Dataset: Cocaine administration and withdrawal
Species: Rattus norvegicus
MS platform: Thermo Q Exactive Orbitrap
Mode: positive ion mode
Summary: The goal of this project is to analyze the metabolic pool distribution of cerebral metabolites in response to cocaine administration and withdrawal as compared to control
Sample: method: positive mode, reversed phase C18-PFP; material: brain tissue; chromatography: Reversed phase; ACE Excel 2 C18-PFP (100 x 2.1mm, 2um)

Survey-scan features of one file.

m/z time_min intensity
933.9 2.96 5.0e4
954.1 2.96 4.8e4
437.3 2.96 4.5e4
670.1 2.96 4.4e4
908.0 2.96 4.4e4
475.9 2.96 4.2e4
737.3 2.96 4.2e4
896.6 2.96 3.7e4
477.9 2.96 3.7e4
863.3 2.96 3.6e4
698.3 2.96 3.6e4
462.1 2.96 3.3e4
648.4 2.97 9.1e4
749.6 2.97 8.4e4
883.1 2.97 8.4e4
845.6 2.97 8.3e4
806.2 2.97 7.6e4
706.7 2.97 7.0e4
887.0 2.97 6.6e4
958.5 2.97 6.1e4
712.7 2.97 5.7e4
891.2 2.97 5.4e4
687.0 2.97 5.4e4
562.1 2.97 5.2e4
609.0 2.97 5.1e4
928.4 2.97 4.9e4
949.6 2.97 4.8e4
977.1 2.97 4.1e4
643.4 2.97 3.8e4
563.9 2.97 3.5e4
415.4 2.97 3.4e4
704.2 2.98 9.2e4
875.2 2.98 7.7e4
233.2 2.98 6.4e4
766.9 2.98 5.9e4
610.3 2.98 5.8e4
250.0 2.98 5.7e4
142.2 2.98 5.3e4
994.3 2.98 5.2e4
902.3 2.98 4.9e4
808.2 2.98 4.8e4
941.7 2.98 4.5e4
893.8 2.98 4.4e4
935.6 2.98 4.1e4
710.3 2.98 4.0e4
601.0 2.98 1.2e5
800.7 2.98 6.8e4
526.6 2.98 6.4e4
623.2 2.98 6.3e4
95.5 2.98 6.2e4
843.9 2.98 5.3e4
880.7 2.98 5.0e4
736.6 2.98 4.6e4
637.4 2.98 4.5e4
549.6 2.98 3.8e4
263.2 2.98 3.8e4
964.2 2.98 3.8e4
919.9 2.98 3.7e4
764.2 2.98 3.2e4
814.0 2.99 1.1e5
651.6 2.99 9.1e4
817.4 2.99 8.9e4
885.0 2.99 6.5e4
973.6 2.99 6.2e4
615.0 2.99 5.6e4
693.4 2.99 5.6e4
886.4 2.99 4.3e4
656.1 2.99 3.9e4
664.3 2.99 3.8e4
938.1 2.99 3.8e4
850.9 3.00 1.4e5
599.0 3.00 1.2e5
511.1 3.00 9.6e4
813.6 3.00 9.5e4
341.4 3.00 6.7e4
613.4 3.00 6.2e4
653.6 3.00 4.8e4
927.2 3.00 4.7e4
715.2 3.00 4.6e4
677.4 3.00 4.5e4
638.1 3.00 1.1e5
632.9 3.00 1.0e5
580.1 3.00 7.1e4
722.3 3.00 6.2e4
696.7 3.00 5.8e4
715.8 3.00 5.1e4
853.3 3.00 4.5e4
671.2 3.00 3.9e4
911.4 3.00 3.7e4
930.5 3.00 3.4e4
686.4 3.00 3.2e4
632.5 3.01 8.1e4
801.3 3.01 7.1e4
826.1 3.01 5.2e4
716.4 3.01 4.3e4
669.4 3.01 4.2e4
668.2 3.01 3.9e4
791.0 3.01 3.6e4
695.7 3.01 3.4e4
253.9 3.02 9.0e4
809.3 3.02 6.3e4
243.2 3.02 5.8e4
742.8 3.02 5.2e4
837.9 3.02 4.6e4
262.2 3.02 3.8e4
874.5 3.02 4.6e4
685.4 3.02 3.9e4
630.5 3.02 3.8e4
210.1 3.02 3.8e4
899.3 3.02 3.7e4
688.4 3.02 3.5e4
741.8 3.02 3.4e4
705.9 3.02 3.3e4
914.5 3.02 3.2e4
869.3 3.02 3.2e4
788.6 3.03 1.2e5
743.3 3.03 8.6e4
607.0 3.03 7.1e4
811.7 3.03 6.8e4
602.2 3.03 6.3e4
802.0 3.03 6.2e4
812.5 3.03 6.2e4
730.5 3.03 5.8e4
717.6 3.03 4.6e4
650.0 3.03 3.9e4
631.3 3.03 3.9e4
782.5 3.03 3.7e4
913.0 3.03 3.7e4
698.4 3.03 3.6e4
827.3 3.03 3.5e4
980.8 3.03 3.4e4
777.9 3.03 3.3e4
765.8 3.04 1.4e5
801.6 3.04 1.0e5
787.2 3.04 1.0e5
597.6 3.04 6.0e4
759.8 3.04 5.6e4
611.5 3.04 5.2e4
280.3 3.04 4.9e4
903.9 3.04 4.5e4
947.8 3.04 4.2e4
569.2 3.04 4.2e4
784.9 3.04 3.9e4
627.5 3.04 3.9e4
559.1 3.04 3.9e4
674.4 3.04 3.8e4
714.2 3.04 3.7e4
804.2 3.04 3.5e4
657.2 3.04 3.4e4
237.1 3.04 1.3e5
711.2 3.04 1.1e5
608.6 3.04 5.6e4
607.3 3.04 5.5e4
628.4 3.04 5.0e4
856.4 3.04 4.1e4
837.3 3.04 3.9e4
912.5 3.04 3.6e4
791.5 3.04 3.3e4
620.7 3.04 3.3e4
216.2 3.05 8.8e4
744.5 3.05 8.7e4
346.2 3.05 8.3e4
986.2 3.05 6.3e4
904.8 3.05 6.0e4
131.2 3.05 5.2e4
212.3 3.05 5.0e4
347.3 3.05 4.8e4
861.6 3.05 4.5e4
907.8 3.05 4.0e4
612.1 3.05 3.8e4
348.3 3.05 3.7e4
797.8 3.05 3.6e4
225.2 3.05 3.6e4
647.9 3.05 3.4e4
766.8 3.06 1.1e5
958.6 3.06 1.1e5
897.7 3.06 1.1e5
603.1 3.06 7.4e4
739.9 3.06 6.6e4
705.0 3.06 4.8e4
592.7 3.06 4.4e4
629.2 3.06 3.8e4
643.2 3.06 3.7e4
213.5 3.06 3.3e4
898.2 3.06 1.0e5
801.0 3.06 6.6e4
629.4 3.06 5.6e4
772.7 3.06 5.5e4
804.9 3.06 5.1e4
759.4 3.06 5.1e4
635.9 3.06 4.2e4
813.1 3.06 4.1e4
646.1 3.06 4.1e4
751.6 3.06 3.9e4
842.1 3.06 3.9e4
989.6 3.06 3.9e4
633.3 3.06 3.8e4
900.2 3.06 3.7e4
117.2 3.06 3.6e4
799.7 3.06 3.4e4
